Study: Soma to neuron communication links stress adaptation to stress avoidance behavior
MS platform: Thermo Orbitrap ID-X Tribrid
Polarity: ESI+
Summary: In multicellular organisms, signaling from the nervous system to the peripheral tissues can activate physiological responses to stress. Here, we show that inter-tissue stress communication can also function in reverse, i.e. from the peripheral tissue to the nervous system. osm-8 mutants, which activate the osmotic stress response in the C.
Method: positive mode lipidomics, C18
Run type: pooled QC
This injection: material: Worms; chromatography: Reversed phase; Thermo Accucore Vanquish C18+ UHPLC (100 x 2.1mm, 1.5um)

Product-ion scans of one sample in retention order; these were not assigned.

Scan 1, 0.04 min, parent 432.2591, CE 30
56.7472:21 68.8253:18 88.1119:100 94.2724:21 99.0439:24 120.5133:21 124.3919:20 149.7318:20 165.2933:21 203.0929:23 226.4646:22

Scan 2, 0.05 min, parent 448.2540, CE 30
88.1119:100 99.0435:29 128.4496:17 138.6038:17 403.2850:16

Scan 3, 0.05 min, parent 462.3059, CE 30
59.0606:38 88.1122:100 97.0648:55 102.1273:52 123.0805:52 339.8397:39 342.7984:36

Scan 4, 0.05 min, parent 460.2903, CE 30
87.9052:39 88.1123:100 99.0440:43 123.0807:59 144.8530:36 448.2366:41

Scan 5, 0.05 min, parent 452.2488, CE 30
57.3163:97 67.5480:93 97.9278:100 161.9278:90

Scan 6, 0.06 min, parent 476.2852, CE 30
67.9517:68 88.1122:100 192.0032:63 380.2036:61 433.3360:79

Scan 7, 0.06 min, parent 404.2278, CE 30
88.1120:100 97.0651:55 123.0796:61 325.6760:44

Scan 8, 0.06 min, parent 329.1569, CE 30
90.6866:45 108.0908:45 244.2829:41 322.4229:44 329.1580:100

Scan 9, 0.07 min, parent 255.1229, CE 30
65.0395:50 95.0851:72 107.0849:55 109.1008:85 111.0441:86 121.1015:65 123.0801:84 135.1163:61 137.0963:76 177.0924:73 195.1377:100 205.7768:52 255.1196:54

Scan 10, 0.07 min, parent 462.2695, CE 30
76.0091:60 88.1118:100 102.1279:77 115.0751:93 156.0453:63 454.4727:77

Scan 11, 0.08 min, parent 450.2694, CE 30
88.1120:100 95.8649:30 97.0649:74 99.0436:58 213.1080:35

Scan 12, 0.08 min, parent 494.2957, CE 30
53.0412:78 54.1106:76 56.0772:97 101.4458:87 140.3963:96 188.2004:95 203.4780:100

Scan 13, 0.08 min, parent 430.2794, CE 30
53.8132:37 56.4662:42 66.2761:38 82.4914:39 88.1122:100 101.1840:36 329.2549:44 408.0665:40

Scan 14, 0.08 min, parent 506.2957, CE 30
55.7643:40 88.1119:100 97.0639:47 99.0432:47

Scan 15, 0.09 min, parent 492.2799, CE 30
61.5102:99 172.8223:100

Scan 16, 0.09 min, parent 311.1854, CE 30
99.2380:100

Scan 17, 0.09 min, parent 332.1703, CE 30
66.0813:45 88.1118:74 101.0595:52 169.0854:100

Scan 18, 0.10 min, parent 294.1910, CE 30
63.5356:93 64.4446:100 65.8717:94 133.6711:100 219.5006:89 237.8237:84 246.4203:88 280.4532:91

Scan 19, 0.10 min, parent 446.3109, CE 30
66.6936:19 69.4243:27 88.1121:100 102.1273:22 102.2565:22 111.2671:22 270.3840:27

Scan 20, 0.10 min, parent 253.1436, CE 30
115.0748:100 137.0965:94 147.1160:75 173.0289:81 195.0997:79

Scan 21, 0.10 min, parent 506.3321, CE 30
88.1118:100 96.9098:33 97.0644:46 99.0438:45 115.0754:39 251.1480:33 349.7772:40

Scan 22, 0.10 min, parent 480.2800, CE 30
59.0601:100 111.0810:94 144.8912:89 346.1467:91 374.9868:93

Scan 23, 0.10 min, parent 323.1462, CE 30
109.1016:66 163.8693:57 176.0072:63 235.0833:76 278.1488:64 323.1436:100

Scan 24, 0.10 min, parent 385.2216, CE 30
88.1124:92 109.0642:74 111.0685:57 123.0421:100 138.9359:45 155.1069:46 175.8657:54 216.8882:55 334.2445:54

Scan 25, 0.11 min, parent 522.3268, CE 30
57.9105:46 88.1121:100 90.8130:52 95.4335:53 282.7102:63

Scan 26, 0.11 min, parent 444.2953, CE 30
63.0269:54 72.8794:47 86.0130:50 88.1122:100 102.1279:54 108.9975:45 200.9123:47 250.9281:46

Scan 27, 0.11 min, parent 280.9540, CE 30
50.8025:15 55.6790:15 81.6986:13 87.5867:13 102.1578:15 104.9919:100 117.7535:16 143.7007:14 268.4109:13

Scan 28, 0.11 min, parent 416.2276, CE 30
78.9572:49 88.1120:100 97.0649:40 192.0328:39 210.8787:41 287.7924:41

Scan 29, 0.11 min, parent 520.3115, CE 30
88.1120:100 101.0593:48 147.0199:37 166.9205:41 182.9721:44 317.6661:42

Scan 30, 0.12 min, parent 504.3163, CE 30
88.1122:100 104.9371:34 184.1846:37 283.1139:43 431.3527:36

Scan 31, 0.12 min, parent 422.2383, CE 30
99.0435:93 101.0601:100 213.8565:78 316.7943:84

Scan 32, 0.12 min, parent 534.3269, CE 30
88.1119:100 99.0447:77 217.0936:65 333.0868:73

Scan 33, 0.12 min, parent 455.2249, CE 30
81.2664:93 101.8573:98 119.0141:100 148.4685:94 215.1005:99

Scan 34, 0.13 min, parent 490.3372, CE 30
59.0604:34 88.1121:100 93.9877:30 136.0868:30 340.8695:38 385.1636:30 427.1487:29

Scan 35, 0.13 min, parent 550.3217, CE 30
67.8899:82 88.1121:100 99.0438:94 117.8780:77 191.1431:96 211.8383:82

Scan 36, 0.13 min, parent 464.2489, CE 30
88.1120:100 97.0644:84 238.9048:49 434.9422:49

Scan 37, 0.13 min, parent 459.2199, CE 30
123.0410:91 123.0804:81 197.9085:93 368.2217:100

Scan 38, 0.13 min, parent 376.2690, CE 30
88.1119:100 97.0646:59 99.0438:46 101.0597:40 109.0646:35 111.0443:37 113.0593:45 121.0257:30 123.0800:31 133.8947:38 190.0460:34 235.8286:30

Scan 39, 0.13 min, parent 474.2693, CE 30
87.1181:37 88.1119:100 148.0002:42 208.8057:32

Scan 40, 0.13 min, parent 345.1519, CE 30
59.0602:100 81.7495:91 86.5289:95 115.6560:84 143.2895:88 193.1397:82 212.1993:82

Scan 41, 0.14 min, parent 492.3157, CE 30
52.7604:91 53.9681:93 57.1433:99 62.3817:100 72.4913:93 74.9840:99 180.0297:99

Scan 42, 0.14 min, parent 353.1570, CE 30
123.0798:99 198.1206:71 240.1517:63 254.8032:59 353.1540:100

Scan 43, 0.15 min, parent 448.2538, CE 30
88.1121:100 97.0647:37 113.0596:30 115.0750:21

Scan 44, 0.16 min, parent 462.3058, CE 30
88.1120:100 97.0648:44 99.0448:51 102.1271:43 123.0801:44

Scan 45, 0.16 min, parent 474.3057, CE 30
52.2520:30 88.1122:100 131.6711:28

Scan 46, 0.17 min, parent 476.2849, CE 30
88.1121:100 97.0651:81 97.9895:60 109.0647:67 178.0326:57 262.1206:57 284.1993:70

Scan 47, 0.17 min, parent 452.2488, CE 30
50.9581:82 52.1263:97 80.8947:100 81.6107:89 138.5051:88 147.2081:90 325.2575:99

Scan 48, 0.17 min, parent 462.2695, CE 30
88.1119:100 92.0907:36 97.0647:72 99.0437:39 102.1274:71 315.7583:40

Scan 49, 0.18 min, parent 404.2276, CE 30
88.1119:100 99.0443:45 154.9362:37 172.1979:38 198.8903:36 233.0804:38 279.9437:32

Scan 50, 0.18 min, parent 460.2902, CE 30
55.7423:39 59.8626:36 88.1121:100 102.1277:63 102.5389:33 213.1559:37

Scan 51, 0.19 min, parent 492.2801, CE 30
59.4379:42 61.4409:38 65.8342:46 67.4172:49 88.1118:100 101.6630:44 167.4368:42 178.5024:47 220.1819:43 310.5607:51

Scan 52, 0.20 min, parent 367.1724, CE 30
108.9906:55 123.0806:100 195.9774:78 200.7783:70 367.1696:88

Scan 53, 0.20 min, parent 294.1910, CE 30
75.9788:80 76.8551:94 91.3965:83 150.4534:85 212.3340:77 218.8733:100 235.1529:81

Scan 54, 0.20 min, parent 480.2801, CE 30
59.8697:92 61.2299:86 73.9128:84 123.1165:100 130.0952:83

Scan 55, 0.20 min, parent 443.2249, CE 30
110.9996:65 157.0856:63 443.2292:100

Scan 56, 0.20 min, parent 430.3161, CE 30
83.9778:40 88.1120:100 124.1445:37 218.0748:35 319.9771:35

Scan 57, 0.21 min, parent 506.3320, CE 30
88.1119:100 97.0647:53 106.9647:31 113.0598:29 123.0804:43 133.9334:34 137.9097:27 139.8371:27 191.0507:38

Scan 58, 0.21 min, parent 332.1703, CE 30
58.0806:66 167.1075:69 169.0862:100 237.1138:90

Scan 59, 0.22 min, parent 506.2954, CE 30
88.1118:100 97.0645:69 110.9450:56 113.0603:61 122.9870:49

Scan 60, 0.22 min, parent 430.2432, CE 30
80.8871:42 88.1119:100 95.0869:45 125.8726:40 210.1048:40 376.9151:40 409.3419:40

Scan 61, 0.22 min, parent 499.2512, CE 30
60.0284:79 65.0821:80 69.0221:83 121.9816:79 123.0418:95 143.1293:75 144.8729:83 171.1307:81 181.0830:100 240.9765:77 250.8014:85 250.9360:86 255.0231:76 265.9352:90 275.2518:81 375.9147:78 405.4980:79 452.0436:89

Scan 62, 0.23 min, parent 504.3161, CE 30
59.0601:34 68.9810:30 88.1119:100 147.0178:34 246.7720:31 283.8487:31

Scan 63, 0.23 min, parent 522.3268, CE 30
61.7052:97 62.0655:100 71.8533:87 85.2531:81

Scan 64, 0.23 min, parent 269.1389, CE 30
83.9246:65 123.1167:75 165.0922:100 166.1807:61 192.1777:75 269.1355:73

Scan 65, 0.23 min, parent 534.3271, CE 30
59.7426:57 77.5279:65 88.1119:100 111.3334:66 269.5753:60 271.6980:57 296.1445:68

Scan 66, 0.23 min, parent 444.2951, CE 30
88.1119:100 102.1281:93 297.0406:60 330.1914:56

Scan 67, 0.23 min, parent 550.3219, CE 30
66.9528:89 166.8832:83 506.2866:89 509.6808:100

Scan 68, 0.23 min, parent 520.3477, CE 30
76.8602:78 85.3144:87 88.1122:100 92.6558:88 99.0437:88 198.0601:89 198.6685:75

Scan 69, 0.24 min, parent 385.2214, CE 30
56.0953:62 80.4373:56 86.7623:58 87.5367:58 97.0646:82 123.0414:100

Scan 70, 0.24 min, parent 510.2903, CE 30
67.9105:84 88.1121:100 106.4571:91 205.9411:82

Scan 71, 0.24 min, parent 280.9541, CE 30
104.9920:100 109.0651:14 186.0645:9

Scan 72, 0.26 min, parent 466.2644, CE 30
97.0646:74 99.0439:100 160.1403:67 164.8307:62 381.7406:68 398.3883:69

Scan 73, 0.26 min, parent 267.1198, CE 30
109.0657:40 116.8658:42 123.0805:49 148.0314:42 267.1199:100

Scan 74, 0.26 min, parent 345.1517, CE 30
54.7202:59 78.3971:51 82.2784:51 88.1118:100 95.3576:55 99.0431:61 123.0421:64 141.4114:63 160.5885:55 254.3898:59
